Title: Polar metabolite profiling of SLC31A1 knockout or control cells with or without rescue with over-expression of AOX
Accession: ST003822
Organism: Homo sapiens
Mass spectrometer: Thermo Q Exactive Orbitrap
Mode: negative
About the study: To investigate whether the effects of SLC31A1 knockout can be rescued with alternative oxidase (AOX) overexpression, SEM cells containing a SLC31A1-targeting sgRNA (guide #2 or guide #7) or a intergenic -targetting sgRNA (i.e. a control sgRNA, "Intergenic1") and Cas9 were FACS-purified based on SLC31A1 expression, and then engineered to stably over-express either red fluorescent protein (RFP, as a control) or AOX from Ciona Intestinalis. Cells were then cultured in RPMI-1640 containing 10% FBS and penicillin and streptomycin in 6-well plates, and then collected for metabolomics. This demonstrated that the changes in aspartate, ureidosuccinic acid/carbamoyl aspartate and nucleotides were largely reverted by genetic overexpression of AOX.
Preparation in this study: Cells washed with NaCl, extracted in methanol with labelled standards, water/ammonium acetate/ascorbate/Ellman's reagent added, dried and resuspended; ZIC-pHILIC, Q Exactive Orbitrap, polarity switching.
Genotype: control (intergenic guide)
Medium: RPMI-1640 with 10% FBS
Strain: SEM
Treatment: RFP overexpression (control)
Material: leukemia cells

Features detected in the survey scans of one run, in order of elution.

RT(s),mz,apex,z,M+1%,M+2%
584,522.080,8.7e4,-,-,-
584,229.012,7.9e4,-,-,-
584,189.005,7.4e4,-,-,-
584,653.104,7.2e4,-,-,-
584,627.124,6.7e4,-,-,-
584,396.088,6.6e4,-,-,-
585,377.054,1.4e5,-,-,-
586,218.031,1.2e6,1,11,-
586,174.013,2.0e5,-,-,-
586,199.991,1.9e5,-,-,-
586,147.038,1.5e5,-,-,-
586,355.053,1.3e5,-,-,-
586,147.019,1.1e5,-,-,-
586,131.026,9.9e4,-,-,-
586,319.048,8.0e4,-,-,-
586,619.140,6.4e4,-,-,-
587,228.052,3.7e5,-,-,-
587,129.024,2.5e5,-,-,-
587,86.025,1.2e5,-,-,-
587,362.042,1.1e5,-,-,-
587,394.070,1.1e5,-,-,-
587,408.088,1.1e5,-,-,-
587,465.069,1.1e5,-,-,-
587,601.128,7.3e4,-,-,-
587,481.542,6.9e4,-,-,-
588,609.089,8.3e4,-,-,-
589,443.014,5.4e5,-,-,-
589,147.024,4.7e5,-,-,-
589,166.044,4.2e5,-,-,-
589,217.016,3.8e5,-,-,-
589,147.035,3.6e5,-,-,-
589,365.054,2.7e5,-,-,-
589,343.030,2.1e5,-,-,-
589,276.045,1.9e5,-,-,-
589,801.121,1.5e5,-,-,-
589,281.028,1.5e5,-,-,-
589,158.925,1.3e5,-,-,-
589,114.020,1.1e5,-,-,-
589,94.030,9.4e4,-,-,-
589,294.994,8.7e4,-,-,-
